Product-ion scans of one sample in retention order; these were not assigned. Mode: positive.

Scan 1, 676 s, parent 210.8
69.7, 14
126.9, 2
137.9, 2
148.9, 29
154.8, 8
163.9, 3
165.5, 2
166.1, 2
166.8, 10
182.9, 86
191.6, 4
193.9, 20
211.0, 100

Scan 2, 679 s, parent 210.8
69.8, 18
148.8, 19
154.8, 9
165.9, 6
167.0, 6
174.7, 3
182.9, 100
192.5, 4
194.0, 16
210.9, 94

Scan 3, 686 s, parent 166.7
74.7, 9
78.5, 14
120.0, 79
121.6, 14
124.7, 34
130.7, 20
132.8, 8
134.6, 59
138.6, 22
147.4, 9
148.7, 44
150.0, 4
151.9, 10
152.5, 100
156.3, 13

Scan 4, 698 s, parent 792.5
536.3, 59
589.1, 81
614.1, 9
624.2, 50
672.4, 100
706.7, 88
737.8, 15
757.3, 72
773.6, 72
774.2, 4

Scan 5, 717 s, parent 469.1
251.1, 9
312.0, 12
313.9, 26
322.4, 5
370.6, 19
398.5, 8
402.1, 26
414.4, 12
442.2, 16
454.2, 100
459.6, 24

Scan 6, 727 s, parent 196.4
69.4, 3
89.7, 5
112.8, 4
137.0, 4
140.8, 5
149.7, 3
150.7, 3
160.3, 4
163.7, 71
169.0, 26
177.7, 6
178.8, 50
181.4, 100
186.4, 15
196.3, 32

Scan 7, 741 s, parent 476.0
191.0, 3
282.0, 8
338.0, 8
348.8, 9
350.8, 12
351.9, 34
352.6, 19
353.3, 5
363.9, 6
365.1, 3
368.6, 5
370.7, 9
378.0, 9
379.4, 3
380.5, 42
391.7, 11
393.3, 5
415.1, 5
415.8, 11
440.9, 7
458.9, 100
476.0, 19

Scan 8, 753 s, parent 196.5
69.8, 3
80.5, 4
90.7, 5
112.9, 31
122.7, 6
135.7, 4
150.6, 3
161.6, 4
163.7, 100
168.7, 33
178.7, 41
181.4, 86
182.9, 3

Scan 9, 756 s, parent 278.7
138.7, 8
146.8, 6
149.0, 48
166.5, 18
176.9, 5
200.8, 3
203.6, 6
204.6, 100
222.3, 10
228.9, 8
235.8, 3
250.0, 10
251.8, 7
261.8, 7
263.4, 24
264.3, 14
278.7, 3

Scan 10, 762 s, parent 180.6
69.8, 11
94.7, 3
98.5, 7
104.8, 30
106.0, 4
106.8, 12
120.6, 7
122.7, 47
134.6, 20
137.8, 30
148.0, 4
148.7, 39
152.7, 13
162.8, 100
165.6, 5
166.5, 17
180.7, 40

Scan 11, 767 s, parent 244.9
69.8, 14
119.8, 38
154.1, 1
199.7, 6
215.8, 2
216.8, 56
226.6, 1
227.9, 2
234.6, 1
244.9, 100

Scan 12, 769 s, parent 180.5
92.9, 8
95.9, 9
110.0, 3
110.9, 5
120.8, 8
122.0, 12
122.7, 9
133.9, 7
137.6, 12
147.9, 9
148.7, 42
152.8, 11
162.0, 18
162.8, 100
166.3, 9
180.1, 8

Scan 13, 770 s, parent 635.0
210.7, 12
244.5, 3
251.6, 12
295.9, 11
313.8, 43
418.9, 2
426.8, 13
454.9, 4
487.6, 7
521.9, 5
599.1, 8
617.1, 100

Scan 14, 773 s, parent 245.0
69.7, 14
119.8, 32
199.8, 8
216.0, 2
216.8, 68
217.8, 2
227.9, 5
244.9, 100

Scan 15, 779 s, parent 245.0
69.7, 10
119.9, 26
188.8, 2
199.7, 6
216.8, 71
226.6, 2
244.9, 100

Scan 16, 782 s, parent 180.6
56.8, 7
99.0, 5
104.9, 8
120.4, 3
122.8, 21
134.8, 20
144.7, 15
148.8, 51
152.7, 20
162.6, 100
163.3, 3
166.8, 10
168.9, 3
180.9, 15

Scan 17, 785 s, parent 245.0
69.8, 9
119.9, 30
152.9, 2
153.9, 1
172.2, 3
188.5, 3
199.8, 5
216.9, 57
226.8, 3
228.0, 2
230.3, 2
244.9, 100

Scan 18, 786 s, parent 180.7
80.8, 13
92.7, 6
105.0, 10
120.8, 11
122.7, 26
136.7, 8
148.7, 31
152.8, 21
161.9, 16
162.7, 100
166.4, 37
180.8, 53

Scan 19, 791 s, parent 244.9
69.7, 11
107.9, 2
119.8, 38
199.0, 2
199.7, 7
214.8, 2
215.9, 2
216.8, 73
227.9, 4
237.6, 2
244.9, 100

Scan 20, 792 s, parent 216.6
69.7, 5
71.8, 16
99.7, 93
117.7, 33
119.7, 13
126.8, 9
142.6, 12
147.9, 3
154.9, 18
172.1, 11
174.7, 40
183.9, 10
188.8, 10
197.8, 20
198.8, 100
217.0, 18

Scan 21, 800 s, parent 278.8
129.9, 8
148.9, 31
155.0, 5
159.0, 6
166.7, 30
172.4, 6
185.8, 14
203.5, 6
204.6, 100
215.8, 10
217.8, 10
219.1, 6
222.6, 9
229.5, 7
233.0, 17
250.8, 22
260.5, 10
262.0, 4
269.7, 28
278.9, 25

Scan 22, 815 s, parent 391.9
112.6, 5
148.9, 100
162.9, 4
166.7, 53
259.6, 5
260.5, 29
278.6, 94
279.7, 2

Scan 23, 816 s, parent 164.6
88.6, 7
102.7, 9
107.5, 16
119.6, 7
120.5, 5
131.7, 7
132.7, 100
133.4, 19
136.9, 19
146.4, 12
148.0, 27
149.5, 33
150.6, 20
164.9, 22

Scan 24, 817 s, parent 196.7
82.3, 12
112.7, 15
122.9, 8
136.8, 8
138.7, 5
163.6, 95
164.8, 16
168.9, 45
177.9, 20
178.8, 100
180.1, 17
180.9, 26
181.6, 60
182.6, 7
196.3, 45
197.0, 56

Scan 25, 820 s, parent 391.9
112.3, 5
120.9, 2
148.9, 100
150.0, 3
163.0, 3
166.7, 53
180.7, 3
259.8, 8
260.5, 29
278.6, 85
279.6, 2

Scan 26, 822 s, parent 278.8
119.8, 5
148.9, 45
149.8, 6
162.6, 10
166.5, 20
176.8, 9
203.7, 7
204.5, 100
218.0, 6
220.7, 6
230.3, 8
238.3, 3
250.8, 5
259.7, 8
261.3, 4
264.3, 5
278.9, 4

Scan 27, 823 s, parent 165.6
102.7, 5
119.9, 98
128.9, 14
131.7, 23
132.6, 45
133.7, 18
136.9, 16
146.8, 3
148.2, 30
149.0, 13
150.4, 100

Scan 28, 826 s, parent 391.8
112.3, 5
148.9, 100
166.7, 49
180.6, 4
260.3, 23
278.7, 74

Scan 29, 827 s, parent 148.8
101.6, 3
104.5, 4
115.8, 4
116.6, 100
117.8, 5
120.0, 3
120.9, 6
124.8, 2
129.9, 7
133.6, 22
134.5, 48
148.6, 29

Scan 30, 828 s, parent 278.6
148.8, 83
165.3, 11
166.5, 8
188.6, 3
201.6, 6
204.6, 100
233.9, 3
256.4, 4
260.9, 25
263.7, 13
264.5, 14
268.8, 5
278.8, 3

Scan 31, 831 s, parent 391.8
112.7, 5
148.9, 100
166.7, 43
260.2, 26
277.6, 3
278.6, 87
279.7, 4

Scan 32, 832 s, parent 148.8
42.7, 3
89.8, 3
102.7, 6
116.6, 100
129.8, 12
130.7, 4
131.8, 10
134.5, 23
138.3, 11
148.9, 17

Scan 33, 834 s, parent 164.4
117.4, 20
118.5, 33
120.6, 57
121.7, 35
123.0, 24
131.9, 56
132.6, 33
133.6, 23
135.8, 28
145.7, 67
146.7, 6
147.9, 47
149.4, 100
150.6, 86

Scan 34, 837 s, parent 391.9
148.9, 100
166.7, 46
258.2, 2
259.6, 3
260.4, 27
278.7, 70
279.8, 5
347.5, 2

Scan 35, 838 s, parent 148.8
75.7, 3
83.9, 10
84.5, 13
115.8, 9
116.5, 100
120.6, 7
129.0, 5
131.0, 17
132.6, 6
133.3, 5
134.4, 60
138.5, 12
148.8, 33

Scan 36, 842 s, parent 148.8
102.5, 6
115.8, 11
116.6, 100
120.6, 4
129.9, 12
130.7, 11
134.4, 45
138.6, 7
148.9, 24

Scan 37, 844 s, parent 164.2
89.8, 15
102.8, 23
103.6, 4
105.7, 23
118.8, 26
119.6, 32
121.5, 44
123.8, 9
132.6, 58
133.6, 22
136.8, 23
146.7, 46
149.5, 100
150.6, 7

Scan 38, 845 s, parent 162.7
90.6, 11
104.7, 13
106.5, 100
118.7, 11
121.1, 24
129.6, 18
130.5, 51
131.5, 5
143.7, 17
144.9, 30
148.4, 22
157.5, 40
162.7, 57

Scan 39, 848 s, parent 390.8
112.4, 4
148.9, 100
162.8, 2
166.7, 57
259.7, 2
260.4, 23
278.6, 74

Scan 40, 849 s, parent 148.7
92.9, 9
101.9, 11
104.5, 2
116.1, 47
116.7, 95
120.2, 9
130.0, 16
130.8, 10
133.3, 7
134.5, 100
138.5, 16
139.8, 3
146.6, 8
148.8, 29

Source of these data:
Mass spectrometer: LCQ Advantage
Treatment: taurolithocholic acid (TLCA)
Run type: medium control
Study: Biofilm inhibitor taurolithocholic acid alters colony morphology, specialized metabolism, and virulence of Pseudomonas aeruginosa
